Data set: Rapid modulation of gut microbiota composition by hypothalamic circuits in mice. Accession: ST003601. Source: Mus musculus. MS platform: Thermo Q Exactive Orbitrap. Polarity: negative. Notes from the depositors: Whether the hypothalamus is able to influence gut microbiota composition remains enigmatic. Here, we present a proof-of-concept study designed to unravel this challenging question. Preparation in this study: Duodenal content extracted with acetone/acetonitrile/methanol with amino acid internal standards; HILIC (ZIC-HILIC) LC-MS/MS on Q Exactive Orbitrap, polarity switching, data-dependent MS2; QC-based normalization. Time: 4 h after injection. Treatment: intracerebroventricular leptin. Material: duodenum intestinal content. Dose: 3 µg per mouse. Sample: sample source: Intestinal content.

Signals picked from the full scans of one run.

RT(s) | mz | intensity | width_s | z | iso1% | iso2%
1685 | 170.8718 | 1.7e5 | 279 | - | - | -
1685 | 332.8952 | 1.1e5 | 186 | - | - | -
1685 | 91.0138 | 1.0e5 | 87 | - | - | -
1685 | 183.0051 | 1.0e5 | 32 | - | - | -
1685 | 91.0191 | 5.8e4 | 99 | - | - | -
1685 | 181.9006 | 5.0e4 | 196 | - | - | -
1685 | 117.0571 | 3.6e4 | 135 | - | - | -
1685 | 147.9714 | 3.4e4 | 90 | - | - | -
1688 | 158.8478 | 4.0e5 | 311 | - | - | -
1691 | 246.9272 | 4.8e4 | 160 | - | - | -
1694 | 112.9911 | 6.9e4 | 42 | - | - | -
1694 | 229.9375 | 5.4e4 | 167 | - | - | -
1694 | 90.9859 | 3.9e4 | 80 | - | - | -
1694 | 295.8198 | 3.8e4 | 70 | - | - | -
1694 | 243.0626 | 3.3e4 | 58 | - | - | -
1694 | 144.0466 | 3.3e4 | 42 | - | - | -
1694 | 178.0269 | 2.7e4 | 19 | - | - | -
1694 | 165.0567 | 2.6e4 | 64 | - | - | -
1698 | 182.9817 | 2.6e5 | 64 | - | - | -
1698 | 166.8341 | 2.0e5 | 263 | - | - | -
1698 | 363.8351 | 5.8e4 | 51 | - | - | -
1698 | 115.0163 | 3.8e4 | 16 | - | - | -
1698 | 238.8932 | 3.0e4 | 16 | - | - | -
1701 | 68.9958 | 8.3e5 | 16 | - | - | -
1701 | 248.9219 | 6.1e5 | 192 | - | - | -
1701 | 253.8267 | 8.2e4 | 74 | - | - | -
1701 | 199.8875 | 7.6e4 | 273 | - | - | -
1704 | 182.9974 | 2.4e5 | 61 | - | - | -
1704 | 221.8428 | 6.9e4 | 80 | - | - | -
1704 | 217.8780 | 4.4e4 | 45 | - | - | -
1704 | 138.8614 | 3.4e4 | 26 | - | - | -
1704 | 160.9166 | 3.0e4 | 38 | - | - | -
1704 | 130.0885 | 2.9e4 | 16 | - | - | -
1704 | 325.2388 | 2.8e4 | 29 | - | - | -
1707 | 132.9931 | 6.2e5 | 144 | - | - | -
1707 | 157.8730 | 3.6e4 | 103 | - | - | -
1707 | 173.0576 | 2.9e4 | 138 | - | - | -
1711 | 182.9822 | 3.6e5 | 51 | - | - | -
1711 | 259.8159 | 3.4e5 | 131 | - | - | -
1711 | 220.9272 | 5.3e4 | 131 | - | - | -
1711 | 136.0357 | 4.4e4 | 96 | - | - | -
1711 | 106.0058 | 4.0e4 | 35 | - | - | -
1711 | 233.9303 | 4.0e4 | 35 | - | - | -
1711 | 90.9855 | 3.9e4 | 13 | - | - | -
1711 | 174.0419 | 3.5e4 | 102 | - | - | -
1711 | 451.2707 | 2.5e4 | 22 | - | - | -
1714 | 91.0284 | 1.9e5 | 29 | - | - | -
1714 | 216.8814 | 1.4e5 | 80 | - | - | -
1714 | 261.8129 | 4.8e4 | 83 | - | - | -
1714 | 132.0679 | 3.6e4 | 138 | - | - | -
1714 | 185.8963 | 3.4e4 | 54 | - | - | -
1717 | 256.8220 | 7.9e4 | 51 | - | - | -
1717 | 330.9190 | 3.4e4 | 19 | - | - | -
1717 | 229.0854 | 3.4e4 | 32 | - | - | -
1717 | 146.0293 | 2.7e4 | 51 | - | - | -
1720 | 91.0276 | 2.7e5 | 77 | - | - | -
1720 | 202.9298 | 4.6e4 | 90 | - | - | -
1720 | 179.0574 | 4.6e4 | 215 | - | - | -
1720 | 201.8026 | 4.3e4 | 151 | - | - | -
1723 | 112.9911 | 7.0e4 | 35 | - | - | -
1723 | 514.2837 | 4.6e4 | 35 | - | - | -
1723 | 327.0947 | 4.0e4 | 58 | - | - | -
1723 | 172.0988 | 3.3e4 | 61 | - | - | -
1727 | 183.0051 | 1.0e5 | 51 | - | - | -
1727 | 146.9729 | 7.0e4 | 32 | - | - | -
1727 | 262.9373 | 3.6e4 | 67 | - | - | -
1727 | 182.9252 | 3.4e4 | 26 | - | - | -
1727 | 173.0830 | 3.0e4 | 26 | - | - | -
1727 | 133.9965 | 2.2e4 | 26 | - | - | -
1730 | 260.8157 | 2.9e4 | 32 | - | - | -
1730 | 325.2389 | 2.9e4 | 51 | - | - | -
1730 | 154.9327 | 2.6e4 | 80 | - | - | -
1730 | 120.0215 | 2.4e4 | 35 | - | - | -
1733 | 249.9220 | 7.1e4 | 189 | - | - | -
1733 | 122.9771 | 2.4e4 | 22 | - | - | -
1736 | 280.8540 | 5.0e4 | 138 | - | - | -
1736 | 163.9300 | 3.3e4 | 70 | - | - | -
1736 | 158.9923 | 3.1e4 | 35 | - | - | -
1736 | 258.9428 | 2.5e4 | 22 | - | - | -
1736 | 267.8474 | 2.3e4 | 16 | - | - | -
1736 | 162.0784 | 2.3e4 | 29 | - | - | -
1739 | 159.8463 | 8.5e4 | 125 | - | - | -
1739 | 251.8384 | 3.5e4 | 35 | - | - | -
1739 | 87.0036 | 2.9e4 | 26 | - | - | -
1739 | 62.0012 | 2.6e4 | 54 | - | - | -
1743 | 183.0548 | 5.5e4 | 115 | - | - | -
1743 | 222.8963 | 5.0e4 | 154 | - | - | -
1743 | 119.9500 | 4.9e4 | 77 | - | - | -
1743 | 171.0674 | 3.4e4 | 19 | - | - | -
1743 | 329.1525 | 2.2e4 | 22 | - | - | -
1746 | 132.9931 | 7.1e5 | 35 | - | - | -
1746 | 132.8691 | 6.6e5 | 87 | - | - | -
1746 | 182.9816 | 4.0e5 | 132 | - | - | -
1746 | 63.9926 | 1.1e5 | 205 | - | - | -
1746 | 453.3046 | 5.5e4 | 266 | - | - | -
1746 | 209.9348 | 4.1e4 | 58 | - | - | -
1746 | 91.0227 | 3.8e4 | 64 | - | - | -
1746 | 228.9004 | 3.2e4 | 26 | - | - | -
1749 | 121.0420 | 3.9e4 | 55 | - | - | -
1749 | 154.9294 | 3.2e4 | 51 | - | - | -
1749 | 94.0122 | 3.0e4 | 54 | - | - | -
1749 | 99.9268 | 2.8e4 | 32 | - | - | -
1749 | 148.0450 | 2.3e4 | 58 | - | - | -
1752 | 229.0131 | 4.5e4 | 22 | - | - | -
1752 | 224.8277 | 4.2e4 | 22 | - | - | -
1752 | 191.1085 | 3.1e4 | 122 | - | - | -
1752 | 204.9324 | 3.0e4 | 29 | - | - | -
1755 | 101.0255 | 4.3e4 | 86 | - | - | -
1755 | 134.0373 | 3.4e4 | 74 | - | - | -
1755 | 144.9787 | 1.6e4 | 26 | - | - | -
1758 | 71.0139 | 2.4e5 | 299 | - | - | -
1758 | 182.9735 | 4.2e4 | 16 | - | - | -
1758 | 92.0351 | 3.4e4 | 26 | - | - | -
1758 | 299.9190 | 2.6e4 | 35 | - | - | -
1762 | 161.0114 | 3.8e4 | 29 | - | - | -
1765 | 135.0519 | 4.2e4 | 16 | - | - | -
1771 | 128.9343 | 7.0e5 | 758 | - | - | -
1771 | 62.9853 | 8.1e4 | 67 | - | - | -
1771 | 166.0268 | 2.6e4 | 22 | - | - | -
1775 | 164.9390 | 7.2e4 | 51 | - | - | -
1775 | 100.0048 | 4.4e4 | 80 | - | - | -
1775 | 62.0013 | 2.4e4 | 32 | - | - | -
1775 | 156.0318 | 1.6e4 | 26 | - | - | -
1778 | 201.1251 | 2.7e4 | 42 | - | - | -
1778 | 87.9732 | 2.7e4 | 19 | - | - | -
1781 | 137.0004 | 5.0e4 | 96 | - | - | -
1781 | 320.8420 | 3.1e4 | 39 | - | - | -
1781 | 153.8697 | 3.0e4 | 22 | - | - | -
1781 | 236.0054 | 2.7e4 | 35 | - | - | -
1781 | 177.9139 | 2.0e4 | 42 | - | - | -
1781 | 200.0323 | 1.9e4 | 29 | - | - | -
1784 | 144.0466 | 3.7e4 | 103 | - | - | -
1784 | 159.0786 | 2.5e4 | 42 | - | - | -
1784 | 255.0098 | 2.4e4 | 19 | - | - | -
1784 | 401.2915 | 2.4e4 | 23 | - | - | -
1784 | 164.0114 | 2.1e4 | 26 | - | - | -
1787 | 66.0097 | 3.8e5 | 147 | - | - | -
1787 | 83.0255 | 3.6e5 | 131 | - | - | -
1787 | 182.9979 | 3.4e5 | 116 | - | - | -
1787 | 181.0377 | 3.8e4 | 116 | - | - | -
1787 | 129.9375 | 3.3e4 | 87 | - | - | -
1787 | 295.8200 | 2.7e4 | 93 | - | - | -
1791 | 101.9820 | 4.1e4 | 26 | - | - | -
1791 | 146.0218 | 2.1e4 | 23 | - | - | -
1794 | 84.0096 | 1.0e5 | 64 | - | - | -
1794 | 197.0439 | 3.0e4 | 61 | - | - | -
1794 | 157.8730 | 2.6e4 | 48 | - | - | -
1794 | 164.8920 | 2.1e4 | 26 | - | - | -
1794 | 182.9591 | 1.9e4 | 26 | - | - | -
1797 | 132.9931 | 7.8e5 | 39 | - | - | -
1797 | 91.0226 | 3.6e4 | 32 | - | - | -
1797 | 169.0153 | 3.4e4 | 123 | - | - | -
1797 | 210.8433 | 3.3e4 | 39 | - | - | -
1797 | 112.9922 | 3.0e4 | 26 | - | - | -
1797 | 185.8963 | 2.8e4 | 19 | - | - | -
1797 | 125.0257 | 2.2e4 | 71 | - | - | -
1800 | 183.0052 | 1.2e5 | 67 | - | - | -
1800 | 175.0619 | 2.5e4 | 26 | - | - | -
1800 | 132.9876 | 2.1e4 | 64 | - | - | -
1800 | 325.2384 | 2.0e4 | 19 | - | - | -
1800 | 255.0288 | 1.7e4 | 26 | - | - | -
1803 | 91.0016 | 6.1e5 | 45 | - | - | -
1803 | 140.0114 | 6.5e4 | 84 | - | - | -
1803 | 183.0575 | 5.2e4 | 29 | - | - | -
1803 | 247.9889 | 2.9e4 | 26 | - | - | -
1803 | 180.9245 | 2.3e4 | 26 | - | - | -
1803 | 187.9349 | 2.2e4 | 39 | - | - | -
1803 | 450.2860 | 2.0e4 | 45 | - | - | -
1807 | 63.9925 | 9.4e4 | 77 | - | - | -
1807 | 104.0363 | 2.5e4 | 29 | - | - | -
1810 | 182.9824 | 5.2e5 | 119 | - | - | -
1810 | 166.0552 | 2.6e4 | 19 | - | - | -
1810 | 167.9981 | 2.1e4 | 32 | - | - | -
1813 | 72.9433 | 9.1e4 | 61 | - | - | -
1813 | 182.9224 | 7.6e4 | 74 | - | - | -
1813 | 293.1768 | 3.7e4 | 93 | - | - | -
1813 | 123.9357 | 3.0e4 | 52 | - | - | -
1813 | 165.0568 | 2.4e4 | 93 | - | - | -
1816 | 112.9912 | 7.6e4 | 48 | - | - | -
1816 | 228.9023 | 3.8e4 | 138 | - | - | -
1816 | 154.9198 | 3.1e4 | 93 | - | - | -
1816 | 145.9248 | 2.8e4 | 84 | - | - | -
1816 | 174.9651 | 2.3e4 | 35 | - | - | -
1816 | 137.0116 | 2.1e4 | 23 | - | - | -
1816 | 154.9326 | 2.0e4 | 45 | - | - | -
1816 | 137.9680 | 2.0e4 | 52 | - | - | -
1820 | 132.8691 | 6.5e5 | 26 | - | - | -
1820 | 182.9974 | 3.3e5 | 93 | - | - | -
1820 | 140.9873 | 8.3e4 | 55 | - | - | -
1823 | 66.0097 | 4.3e5 | 19 | - | - | -
1823 | 137.0004 | 5.3e4 | 35 | - | - | -
1823 | 91.0141 | 5.2e4 | 71 | - | - | -
1823 | 212.9998 | 2.6e4 | 26 | - | - | -
1823 | 101.0255 | 2.4e4 | 64 | - | - | -
1823 | 164.0000 | 2.1e4 | 42 | - | - | -
1826 | 91.0202 | 3.3e4 | 93 | - | - | -
1826 | 68.0142 | 2.5e4 | 81 | - | - | -
1826 | 156.0319 | 1.8e4 | 42 | - | - | -
1826 | 135.0518 | 1.7e4 | 23 | - | - | -
1829 | 138.0209 | 1.2e5 | 186 | - | - | -
1829 | 134.9771 | 3.7e4 | 203 | - | - | -
1829 | 253.8350 | 3.4e4 | 126 | - | - | -
1829 | 353.2005 | 3.0e4 | 87 | - | - | -
1829 | 212.9800 | 2.7e4 | 23 | - | - | -
1829 | 182.9665 | 2.3e4 | 32 | - | - | -
1829 | 401.2911 | 2.3e4 | 26 | - | - | -
1829 | 82.0301 | 2.1e4 | 26 | - | - | -
1832 | 91.0287 | 1.0e5 | 29 | - | - | -
1836 | 119.9871 | 3.7e4 | 142 | - | - | -
1836 | 162.9137 | 1.8e4 | 23 | - | - | -
1839 | 132.8691 | 6.7e5 | 13 | - | - | -
1839 | 83.0255 | 4.5e5 | 68 | - | - | -
1839 | 66.0097 | 4.2e5 | 45 | - | - | -
1839 | 159.0322 | 5.3e4 | 74 | - | - | -
1839 | 182.9735 | 5.0e4 | 55 | - | - | -
1839 | 424.1775 | 3.5e4 | 87 | - | - | -
1839 | 219.0147 | 3.2e4 | 68 | - | - | -
1839 | 322.8388 | 2.2e4 | 26 | - | - | -
1839 | 84.0208 | 1.9e4 | 26 | - | - | -
1842 | 101.9823 | 3.7e4 | 29 | - | - | -
1842 | 215.0332 | 3.1e4 | 64 | - | - | -
1842 | 160.0272 | 1.9e4 | 26 | - | - | -
1845 | 183.0051 | 1.1e5 | 52 | - | - | -
1845 | 149.9893 | 4.2e4 | 103 | - | - | -
1845 | 251.8385 | 3.3e4 | 81 | - | - | -
1845 | 100.0049 | 3.3e4 | 35 | - | - | -
1845 | 200.9320 | 3.1e4 | 58 | - | - | -
1845 | 142.9829 | 2.5e4 | 23 | - | - | -
1845 | 160.0167 | 1.6e4 | 19 | - | - | -
1849 | 91.0274 | 1.6e5 | 71 | - | - | -
1849 | 177.0424 | 2.8e4 | 119 | - | - | -
1849 | 194.0831 | 2.4e4 | 77 | - | - | -
1849 | 86.9973 | 1.8e4 | 55 | - | - | -
1852 | 140.0114 | 5.9e4 | 32 | - | - | -
1852 | 90.9865 | 2.8e4 | 171 | - | - | -
1855 | 90.9816 | 1.4e5 | 45 | - | - | -
1855 | 228.9790 | 8.5e4 | 52 | - | - | -
1855 | 148.0528 | 4.5e4 | 13 | - | - | -
1855 | 128.9955 | 3.2e4 | 106 | - | - | -
1855 | 180.9245 | 2.8e4 | 55 | - | - | -
1855 | 130.0423 | 2.8e4 | 48 | - | - | -
1855 | 107.0374 | 2.6e4 | 26 | - | - | -
1855 | 133.9965 | 2.4e4 | 29 | - | - | -
1855 | 119.0264 | 2.2e4 | 87 | - | - | -
1855 | 320.8423 | 1.8e4 | 26 | - | - | -
1858 | 132.8691 | 7.2e5 | 19 | - | - | -
1858 | 90.0104 | 3.0e4 | 58 | - | - | -
1858 | 159.9731 | 2.1e4 | 45 | - | - | -
1858 | 169.0630 | 1.9e4 | 39 | - | - | -
1861 | 137.0004 | 5.3e4 | 32 | - | - | -
1861 | 211.0365 | 3.3e4 | 19 | - | - | -
1861 | 175.0033 | 2.7e4 | 45 | - | - | -
1865 | 157.0519 | 3.2e4 | 61 | - | - | -
1865 | 304.2362 | 2.9e4 | 129 | - | - | -
1865 | 204.9325 | 2.3e4 | 32 | - | - | -
1868 | 132.9931 | 7.9e5 | 136 | - | - | -
1868 | 144.0313 | 3.8e4 | 45 | - | - | -
1868 | 201.8025 | 3.5e4 | 45 | - | - | -
1868 | 173.0575 | 3.0e4 | 55 | - | - | -
1868 | 229.9374 | 2.7e4 | 42 | - | - | -
1868 | 192.0678 | 2.6e4 | 68 | - | - | -
1868 | 172.0988 | 2.5e4 | 126 | - | - | -
1868 | 182.9688 | 2.3e4 | 35 | - | - | -
1868 | 207.9192 | 2.1e4 | 35 | - | - | -
1871 | 229.0038 | 1.8e5 | 145 | - | - | -
1871 | 183.0553 | 7.0e4 | 209 | - | - | -
1871 | 132.0217 | 3.0e4 | 52 | - | - | -
1871 | 201.0778 | 2.2e4 | 35 | - | - | -
1871 | 125.0257 | 2.1e4 | 26 | - | - | -
1871 | 176.8440 | 2.1e4 | 48 | - | - | -
1871 | 130.0885 | 2.1e4 | 29 | - | - | -
1871 | 135.0519 | 1.7e4 | 19 | - | - | -
1871 | 117.0571 | 1.7e4 | 29 | - | - | -
1874 | 83.0255 | 4.7e5 | 29 | 1 | 5 | -
1874 | 91.0282 | 1.5e5 | 39 | - | - | -
1874 | 213.9114 | 3.6e4 | 48 | - | - | -
1874 | 204.9741 | 3.3e4 | 129 | - | - | -
1874 | 112.8973 | 2.7e4 | 123 | - | - | -
1874 | 205.8402 | 2.7e4 | 35 | - | - | -
1874 | 329.9232 | 2.2e4 | 35 | - | - | -
1874 | 159.0787 | 2.2e4 | 78 | - | - | -
1874 | 311.2229 | 2.1e4 | 36 | - | - | -
1878 | 66.0097 | 4.3e5 | 55 | - | - | -
1878 | 99.0095 | 2.9e4 | 164 | - | - | -
1878 | 124.0416 | 2.6e4 | 19 | - | - | -
1878 | 127.0050 | 2.0e4 | 42 | - | - | -
1878 | 146.0294 | 2.0e4 | 23 | - | - | -
1881 | 132.8691 | 8.2e5 | 23 | - | - | -
1881 | 205.0372 | 2.2e4 | 16 | - | - | -
1884 | 182.9828 | 4.5e5 | 45 | - | - | -
1884 | 91.0144 | 3.8e4 | 87 | - | - | -
1884 | 122.0373 | 3.7e4 | 45 | - | - | -
1884 | 289.0676 | 3.1e4 | 136 | - | - | -
1884 | 143.0362 | 2.5e4 | 77 | - | - | -
1884 | 167.9976 | 2.2e4 | 55 | - | - | -
1887 | 91.0274 | 1.6e5 | 39 | - | - | -
1887 | 183.0052 | 1.4e5 | 68 | - | - | -
1887 | 140.0114 | 6.8e4 | 49 | - | - | -
1887 | 183.0571 | 6.2e4 | 45 | - | - | -
1887 | 101.9819 | 3.5e4 | 29 | - | - | -
1887 | 160.0628 | 1.7e4 | 23 | - | - | -
1891 | 184.9852 | 2.7e4 | 93 | - | - | -
1891 | 137.0116 | 2.2e4 | 26 | - | - | -
1891 | 82.0301 | 2.0e4 | 35 | - | - | -
1894 | 154.9294 | 2.2e4 | 35 | - | - | -
1897 | 119.9502 | 4.3e4 | 55 | - | - | -
1897 | 229.0853 | 3.2e4 | 19 | - | - | -
1897 | 193.0876 | 3.1e4 | 94 | - | - | -
1897 | 152.0112 | 2.4e4 | 58 | - | - | -
1900 | 63.9925 | 9.7e4 | 87 | - | - | -
1900 | 450.2861 | 2.3e4 | 26 | - | - | -
1903 | 90.9807 | 1.5e5 | 45 | - | - | -
1903 | 182.9218 | 7.1e4 | 48 | - | - | -
1903 | 229.0197 | 2.4e4 | 20 | - | - | -
1907 | 182.9979 | 3.6e5 | 87 | - | - | -
1907 | 146.9731 | 5.9e4 | 61 | - | - | -
1907 | 112.9923 | 3.3e4 | 32 | - | - | -
1907 | 91.0192 | 3.2e4 | 58 | - | - | -
1907 | 212.9800 | 3.1e4 | 52 | - | - | -
1907 | 313.2387 | 2.6e4 | 29 | - | - | -
1907 | 187.0623 | 2.5e4 | 62 | - | - | -
1910 | 99.9268 | 4.0e4 | 87 | - | - | -
1910 | 213.9116 | 3.6e4 | 68 | - | - | -
1910 | 339.9276 | 3.4e4 | 29 | - | - | -
1910 | 103.0410 | 2.7e4 | 16 | - | - | -
1910 | 327.0945 | 2.3e4 | 23 | - | - | -
1910 | 136.0358 | 2.2e4 | 45 | - | - | -
1913 | 115.0413 | 2.3e4 | 32 | - | - | -
1913 | 117.9299 | 2.0e4 | 29 | - | - | -
1916 | 182.9241 | 6.3e4 | 84 | - | - | -
1916 | 183.0114 | 2.8e4 | 29 | - | - | -
1916 | 137.9679 | 2.2e4 | 42 | - | - | -
1920 | 137.0004 | 5.5e4 | 16 | - | - | -
1920 | 144.0314 | 2.2e4 | 29 | - | - | -
1920 | 219.0148 | 2.2e4 | 32 | - | - | -
1923 | 228.9851 | 2.3e5 | 84 | - | - | -
1923 | 71.0139 | 1.6e5 | 100 | - | - | -
1923 | 174.9650 | 3.3e4 | 58 | - | - | -
1923 | 279.9606 | 3.2e4 | 26 | - | - | -
1923 | 353.2005 | 2.6e4 | 55 | - | - | -
1923 | 164.8920 | 2.3e4 | 36 | - | - | -
1923 | 143.0362 | 2.3e4 | 33 | - | - | -
1923 | 207.9193 | 1.8e4 | 19 | - | - | -
1926 | 149.9893 | 4.2e4 | 20 | - | - | -
1926 | 304.2363 | 3.5e4 | 58 | - | - | -
1926 | 200.9321 | 3.0e4 | 39 | - | - | -
1926 | 147.9714 | 2.7e4 | 68 | - | - | -
1926 | 297.9852 | 2.3e4 | 13 | - | - | -
1929 | 66.0097 | 4.3e5 | 20 | - | - | -
1929 | 137.0004 | 7.3e4 | 13 | - | - | -
1929 | 190.0191 | 2.8e4 | 58 | - | - | -
1929 | 207.8377 | 2.4e4 | 36 | - | - | -
1929 | 68.0142 | 2.4e4 | 91 | - | - | -
1929 | 142.9829 | 2.3e4 | 78 | - | - | -
1933 | 183.0052 | 1.3e5 | 65 | - | - | -
1933 | 193.0364 | 3.5e4 | 36 | - | - | -
1933 | 219.8461 | 3.0e4 | 36 | - | - | -
1933 | 204.9325 | 2.5e4 | 23 | - | - | -
1933 | 156.0319 | 2.3e4 | 97 | - | - | -
1933 | 195.9771 | 2.2e4 | 65 | - | - | -
1933 | 120.9292 | 1.9e4 | 26 | - | - | -
1933 | 161.9146 | 1.7e4 | 23 | - | - | -
1936 | 91.0280 | 1.4e5 | 16 | - | - | -
1936 | 350.1257 | 2.5e4 | 42 | - | - | -
1939 | 175.0035 | 2.1e4 | 42 | - | - | -
1939 | 742.5409 | 2.0e4 | 29 | - | - | -
1942 | 90.9813 | 1.6e5 | 65 | - | - | -
1942 | 331.9187 | 1.9e4 | 26 | - | - | -
1946 | 356.9419 | 2.5e4 | 32 | - | - | -
1946 | 166.0553 | 2.2e4 | 16 | - | - | -
1946 | 307.8736 | 2.0e4 | 23 | - | - | -
1949 | 173.0575 | 2.6e4 | 32 | - | - | -
1949 | 125.0257 | 2.4e4 | 58 | - | - | -
1955 | 91.0272 | 1.7e5 | 19 | - | - | -
1955 | 112.0054 | 2.4e4 | 19 | - | - | -
1955 | 117.9300 | 2.2e4 | 19 | - | - | -
1955 | 201.9979 | 2.1e4 | 23 | - | - | -
1955 | 183.0173 | 1.7e4 | 13 | - | - | -
1958 | 348.8692 | 2.6e4 | 39 | - | - | -
1958 | 152.0112 | 2.2e4 | 13 | - | - | -
1958 | 390.8542 | 1.5e4 | 22 | - | - | -
1962 | 74.9403 | 2.6e4 | 158 | - | - | -
1962 | 178.0117 | 2.6e4 | 32 | - | - | -
1962 | 145.9247 | 2.5e4 | 65 | - | - | -
